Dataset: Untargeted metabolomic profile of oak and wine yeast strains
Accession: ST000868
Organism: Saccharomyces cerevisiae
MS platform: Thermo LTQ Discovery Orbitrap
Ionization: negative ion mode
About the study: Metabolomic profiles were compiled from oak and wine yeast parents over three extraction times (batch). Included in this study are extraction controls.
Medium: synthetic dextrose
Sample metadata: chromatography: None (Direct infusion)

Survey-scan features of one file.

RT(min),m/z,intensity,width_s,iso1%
0.04,163.912,8.7e4,3,-
0.06,163.883,8.6e4,7,-
0.07,96.960,1.7e6,3,-
0.07,163.805,9.0e4,2,-
0.07,163.814,8.3e4,3,-
0.07,163.821,6.3e4,2,-
0.07,72.787,2.8e4,2,-
0.08,655.316,2.7e5,2,-
0.08,163.838,1.2e5,3,-
0.08,655.009,9.3e4,3,-
0.08,679.628,5.8e4,7,-
0.09,314.864,1.9e5,3,-
0.09,163.900,1.1e5,3,-
0.09,656.167,6.9e4,4,-
0.09,419.562,4.2e4,5,-
0.10,655.596,4.1e5,5,-
0.10,326.659,2.0e5,1,-
0.10,656.078,1.1e5,2,-
0.10,299.006,3.5e4,7,-
0.10,163.961,1.1e5,3,-
0.10,216.919,5.3e4,4,-
0.11,96.960,1.1e7,3,-
0.11,131.083,7.7e4,16,-
0.11,72.849,7.2e4,5,-
0.12,227.202,1.0e6,8,12
0.12,421.226,8.9e5,10,21
0.12,216.909,4.1e5,8,-
0.12,325.184,3.8e5,9,18
0.12,330.851,2.7e5,6,-
0.12,339.200,1.2e5,8,-
0.12,326.623,9.8e4,2,-
0.12,98.965,8.5e4,8,-
0.12,171.139,8.2e4,6,-
0.12,163.856,6.9e4,4,-
0.12,72.868,5.5e4,13,-
0.12,332.847,5.3e4,6,-
0.12,282.252,4.7e4,6,-
0.12,428.818,4.6e4,4,-
0.12,292.895,3.4e4,4,-
0.13,194.928,2.3e6,7,-
0.13,101.025,4.2e5,8,-
0.13,368.807,4.1e5,9,-
0.13,655.128,3.3e5,2,-
0.13,655.209,2.5e5,4,103
0.13,253.217,1.8e5,8,-
0.13,655.031,1.8e5,6,-
0.13,654.818,1.3e5,3,-
0.13,271.228,9.7e4,7,-
0.13,234.883,8.1e4,9,-
0.13,102.056,7.5e4,11,-
0.13,130.088,5.3e4,11,-
0.13,111.009,3.7e4,5,-
0.13,195.481,2.6e4,4,-
0.14,655.077,8.3e4,6,-
0.14,163.787,5.1e4,8,-
0.14,89.025,4.8e5,13,-
0.14,98.956,4.6e5,9,-
0.14,297.153,2.7e5,9,17
0.14,352.833,1.5e5,7,-
0.14,143.035,1.2e5,13,-
0.14,466.773,1.1e5,6,-
0.14,163.887,6.6e4,8,-
0.14,131.035,5.5e4,14,-
0.14,163.807,4.5e4,4,-
0.14,218.905,2.9e4,8,-
0.15,96.960,1.1e7,5,-
0.15,232.883,2.2e6,9,-
0.15,79.958,1.2e6,7,-
0.15,311.169,6.2e5,8,20
0.15,655.576,4.7e5,3,-
0.15,655.342,3.6e5,2,-
0.15,655.633,2.8e5,4,-
0.15,655.479,2.3e5,4,-
0.15,119.035,1.9e5,11,-
0.15,234.878,1.3e5,9,-
0.15,78.959,1.1e5,14,-
0.15,370.804,1.0e5,7,-
0.15,87.009,8.7e4,13,-
0.15,488.755,5.9e4,8,-
0.15,299.259,5.8e4,11,-
0.15,195.927,5.3e4,7,-
0.15,233.883,3.6e4,4,-
0.15,116.072,3.3e4,8,-
0.15,72.800,3.3e4,15,-
0.16,504.729,1.2e5,7,-
0.16,265.148,5.9e4,8,-
0.16,163.983,3.8e4,4,-
0.17,91.040,2.3e5,9,-
0.17,655.194,1.8e5,7,-
0.17,59.014,1.8e5,12,-
0.17,163.931,9.8e4,6,-
0.17,81.953,6.9e4,6,-
0.17,199.170,6.3e4,8,-
0.17,423.222,4.0e4,10,-
0.17,72.891,3.1e4,7,-
0.18,655.759,2.8e5,4,-
0.18,655.974,2.5e5,3,-
0.18,196.923,1.7e5,7,-
0.18,281.249,1.6e5,9,-
0.18,163.957,1.1e5,1,-
0.18,97.960,7.3e4,9,-
0.18,72.871,6.8e4,19,-
0.18,163.951,6.6e4,6,-
0.18,72.882,5.8e4,3,-
0.18,506.726,4.2e4,2,-
0.18,72.896,4.2e4,3,-
0.18,72.886,4.1e4,14,-
0.18,163.993,3.9e4,8,-
0.18,88.041,3.0e4,6,-
0.18,656.007,1.9e5,4,-
0.18,163.987,6.2e4,9,-
0.18,196.932,3.6e4,8,-
0.19,655.320,4.0e5,2,-
0.19,655.241,2.9e5,8,-
0.19,85.030,1.1e5,22,-
0.19,654.872,9.3e4,6,-
0.19,163.805,7.3e4,5,-
0.19,195.488,6.0e4,5,-
0.19,72.818,4.7e4,6,-
0.20,194.937,6.2e5,6,-
0.20,179.056,5.5e5,15,-
0.20,96.970,4.8e5,12,-
0.20,113.025,4.0e5,19,-
0.20,655.159,3.3e5,3,-
0.20,495.042,1.9e5,11,-
0.20,314.979,1.8e5,11,-
0.20,270.839,1.3e5,7,-
0.20,163.865,1.2e5,3,-
0.20,206.937,1.1e5,11,-
0.20,174.089,8.9e4,7,-
0.20,72.831,6.3e4,7,-
0.20,254.865,4.5e4,8,-
0.20,280.985,3.8e4,5,-
0.21,655.558,4.3e5,4,64
0.21,655.427,3.0e5,5,-
0.21,71.014,2.6e5,15,-
0.21,134.916,2.0e5,13,-
0.21,326.630,1.2e5,5,-
0.21,224.948,1.0e5,10,-
0.21,216.919,4.9e4,5,-
0.21,163.777,4.3e4,4,-
0.22,450.902,1.5e5,8,-
0.22,163.909,1.3e5,5,-
0.22,254.958,7.8e4,11,-
0.22,72.860,6.0e4,15,-
0.22,272.056,4.0e4,5,-
0.22,83.014,3.9e4,6,-
0.22,390.788,3.4e4,3,-
0.22,281.969,3.4e4,4,-
0.22,196.225,2.2e4,4,-
0.22,277.023,5.2e5,6,-
0.22,655.496,4.3e5,3,-
0.22,277.033,3.5e5,8,-
0.22,232.893,2.9e5,6,-
0.22,655.664,1.6e5,3,-
0.22,434.928,4.9e4,6,-
0.22,143.108,2.8e4,6,-
0.23,326.633,2.1e5,5,-
0.23,145.062,2.1e5,15,-
0.23,146.046,2.0e5,12,-
0.23,163.855,1.0e5,4,-
0.23,163.828,7.1e4,3,-
0.23,72.846,6.3e4,9,-
0.23,326.616,5.6e4,7,-
0.23,406.763,4.7e4,7,-
0.24,163.914,8.8e4,5,-
0.24,485.941,4.7e4,5,-
0.24,72.796,4.3e4,10,-
0.24,699.750,3.6e4,3,-
0.24,73.030,3.4e4,7,-
0.25,655.822,4.8e5,2,-
0.25,655.783,2.8e5,4,-
0.25,655.898,2.1e5,3,73
0.25,163.939,8.7e4,3,-
0.25,168.991,8.1e4,11,-
0.25,163.968,7.8e4,6,-
0.25,72.879,6.5e4,7,-
0.25,163.956,6.3e4,6,-
0.25,308.795,5.2e4,6,-
0.25,244.893,4.5e4,8,-
0.25,184.002,4.4e4,7,-
0.25,215.033,3.8e4,9,-
0.25,259.022,2.9e4,6,-
0.26,359.119,2.2e5,8,-
0.26,156.991,9.3e4,10,-
0.26,217.012,7.3e4,10,-
0.26,352.935,6.8e4,9,-
0.26,325.125,6.0e4,6,-
0.26,163.935,5.0e4,4,-
0.26,180.060,4.0e4,12,-
0.26,354.152,3.7e4,4,-
0.26,72.889,3.0e4,2,-
0.26,164.000,3.0e4,4,-
0.26,656.176,6.1e4,3,-
0.26,397.075,4.7e4,9,-
0.27,655.683,4.7e5,2,-
0.27,655.724,2.6e5,1,-
0.27,163.932,9.0e4,6,-
0.27,351.221,4.8e4,4,-
0.27,163.978,4.5e4,4,-
0.27,157.124,3.2e4,18,-
0.28,655.511,4.0e5,2,-
0.28,72.856,8.5e4,3,-
0.28,115.077,2.9e4,7,-
0.29,655.484,4.6e5,3,-
0.29,367.105,2.0e5,11,-
0.29,655.350,1.7e5,3,-
0.29,194.947,7.4e4,11,-
0.29,314.988,5.9e4,7,-
0.29,270.849,4.3e4,9,-
0.29,125.025,4.2e4,7,-
0.29,190.882,3.6e4,10,-
0.30,655.378,3.7e5,2,-
0.30,655.186,2.1e5,2,-
0.30,163.831,1.0e5,4,-
0.30,163.817,7.4e4,6,-
0.30,72.813,7.1e4,9,-
0.30,72.836,6.8e4,3,-
0.30,72.846,6.2e4,6,-
0.30,170.970,3.0e4,4,-
0.30,158.970,6.9e4,12,-
0.30,232.902,4.3e4,9,-
0.30,72.790,4.3e4,3,-
0.30,199.170,3.2e4,2,-
0.30,87.233,2.9e4,27,-
0.30,196.224,2.5e4,5,-
0.30,254.967,2.5e4,4,-
0.31,163.878,9.9e4,4,-
0.31,99.009,6.3e4,8,-
0.31,366.109,5.2e4,14,-
0.31,81.665,3.5e4,7,-
0.32,326.652,2.0e5,8,-
0.32,654.987,1.5e5,5,-
0.32,654.842,1.4e5,4,-
0.32,163.812,6.9e4,8,-
0.32,163.791,6.8e4,5,-
0.32,72.792,5.4e4,2,-
0.32,163.751,4.2e4,4,-
0.33,655.142,3.0e5,4,-
0.33,163.760,8.5e4,3,-
0.33,163.798,7.5e4,10,-
0.33,196.962,6.4e4,14,-
0.33,163.755,6.2e4,3,-
0.33,195.491,6.1e4,24,-
0.33,72.784,5.0e4,8,-
0.33,72.788,4.9e4,4,-
0.33,72.779,4.8e4,3,-
0.33,163.745,4.8e4,4,-
0.33,72.781,4.2e4,3,-
0.33,72.786,3.9e4,5,-
0.33,72.776,3.7e4,3,-
0.34,654.941,1.7e5,4,-
0.34,163.843,9.4e4,5,-
0.34,272.828,5.9e4,3,-
0.34,72.769,3.3e4,8,-
0.35,655.275,4.1e5,9,-
0.35,655.462,3.4e5,2,-
0.35,655.321,3.1e5,9,-
0.35,655.235,2.3e5,7,-
0.35,163.826,9.5e4,7,-
0.35,163.802,6.9e4,6,-
0.35,163.787,5.0e4,5,-
0.35,326.613,3.7e4,3,-
0.35,83.014,3.1e4,7,-
0.35,419.570,2.4e4,4,-
0.35,163.839,9.6e4,3,-
0.36,163.930,6.9e4,6,-
0.36,336.817,5.4e4,10,-
0.37,655.613,4.5e5,3,-
0.37,72.848,7.6e4,4,-
0.37,656.119,7.6e4,4,-
0.37,72.885,3.3e4,3,-
0.37,72.882,3.1e4,3,-
0.37,272.838,3.0e4,8,-
0.38,655.707,3.7e5,4,-
0.38,655.671,2.3e5,11,-
0.38,163.956,8.1e4,4,-
0.38,163.972,7.2e4,3,-
0.38,72.869,7.1e4,3,-
0.38,163.960,6.9e4,4,-
0.38,163.941,6.7e4,3,-
0.38,163.999,5.3e4,3,-
0.38,72.855,5.3e4,6,-
0.38,72.867,4.8e4,3,-
0.39,655.795,2.7e5,5,-
0.39,159.007,1.3e5,13,-
0.39,72.864,6.1e4,5,-
0.39,163.933,6.0e4,3,-
0.39,72.861,5.5e4,6,-
0.39,236.861,2.3e5,9,-
0.39,157.064,1.9e5,9,-
0.39,655.059,1.8e5,4,-
0.39,326.657,1.7e5,2,-
0.39,198.905,1.2e5,11,-
0.39,220.887,1.1e5,9,-
0.39,160.949,6.5e4,9,-
0.39,154.915,5.7e4,4,-
0.39,163.813,5.4e4,4,-
0.39,141.090,5.1e4,8,-
0.39,238.859,4.6e4,8,-
0.40,655.567,3.9e5,5,-
0.40,655.505,2.7e5,7,-
0.40,163.875,1.2e5,6,-
0.40,163.908,8.6e4,5,-
0.40,72.834,8.3e4,15,-
0.40,163.868,7.5e4,4,-
0.40,72.863,4.4e4,5,-
0.41,72.852,6.6e4,15,-
0.41,72.849,6.4e4,8,-
0.41,72.839,5.1e4,5,-
0.42,655.590,3.5e5,6,-
0.42,326.644,2.2e5,7,-
0.42,115.017,1.0e5,14,-
0.42,72.852,7.2e4,5,-
0.42,163.845,6.5e4,5,-
0.42,72.856,5.3e4,6,-
0.42,699.764,3.7e4,6,-
0.43,163.856,9.0e4,7,-
0.43,125.025,3.3e4,6,-
0.43,655.367,3.6e5,4,-
0.43,655.034,1.7e5,2,-
0.43,163.895,1.0e5,5,-
0.43,163.880,7.3e4,5,-
0.44,326.666,1.2e5,2,-
0.44,485.948,4.7e4,6,-
0.44,654.467,3.3e4,4,-
0.45,163.884,8.3e4,7,-
0.45,163.904,7.6e4,14,-
0.45,72.841,6.5e4,16,-
0.45,72.857,4.4e4,9,-
0.45,72.873,3.6e4,3,-
0.45,198.987,2.5e4,2,-
0.46,163.899,1.2e5,4,-
0.46,163.890,1.1e5,6,-
0.46,163.853,9.0e4,3,-
0.46,81.659,3.3e4,11,-
0.47,655.079,3.5e5,6,-
0.47,654.920,2.0e5,3,-
0.47,163.751,8.6e4,5,-
0.47,159.030,4.5e4,27,-
0.47,72.787,4.4e4,6,-
0.47,180.989,4.3e4,9,-
0.47,72.780,4.2e4,9,-
0.47,73.030,3.2e4,6,-
0.47,72.746,2.1e4,5,-
0.47,59.050,2.4e5,9,-
0.47,116.960,6.8e4,12,-
0.47,72.793,5.8e4,10,-
0.47,72.812,4.6e4,6,-
0.47,395.247,4.1e4,3,-
0.47,99.043,2.5e4,3,-
0.47,104.044,2.2e4,3,-
0.48,654.810,1.8e5,6,-
0.48,163.764,1.1e5,5,-
0.48,163.709,6.4e4,6,-
0.48,72.763,6.2e4,4,-
0.48,163.754,6.0e4,6,-
0.48,72.761,5.9e4,2,-
0.48,163.725,5.4e4,3,-
0.48,72.771,5.1e4,9,-
0.48,72.758,4.8e4,6,-
0.48,72.767,3.7e4,4,-
0.48,72.753,3.1e4,4,-
0.48,72.766,2.6e4,4,-
0.49,655.235,4.3e5,4,-
0.49,655.182,3.2e5,6,-
0.49,326.638,2.1e5,13,-
0.49,163.833,1.3e5,4,-
0.49,163.784,7.9e4,5,-
0.49,72.775,5.9e4,5,-
0.49,72.777,5.7e4,2,-
0.49,141.090,5.3e4,3,-
0.50,655.159,3.1e5,3,-
0.50,72.786,5.2e4,13,-
0.51,655.095,3.4e5,4,-
0.51,654.941,2.0e5,3,-
0.51,163.746,8.6e4,3,-
0.51,163.777,8.5e4,10,-
0.51,163.758,8.1e4,4,-
0.51,163.741,5.9e4,6,-
0.51,72.785,5.6e4,7,-
0.51,72.790,5.5e4,15,-
0.51,326.599,5.4e4,4,-
0.51,485.936,4.7e4,4,-
0.51,72.773,4.0e4,12,-
0.51,163.828,7.5e4,6,-
0.51,163.771,7.2e4,3,-
0.51,72.782,7.1e4,5,-
0.51,679.646,6.6e4,2,-
0.51,72.783,5.8e4,5,-
0.51,419.577,2.9e4,3,-
0.52,163.797,1.1e5,9,-
0.52,163.793,8.3e4,11,-
0.52,72.796,5.8e4,4,-
0.52,72.795,5.3e4,12,-
0.53,655.149,3.8e5,4,-
0.53,163.788,9.0e4,8,-
0.53,163.749,5.7e4,4,-
0.53,72.789,4.8e4,7,-
0.53,163.722,4.4e4,4,-
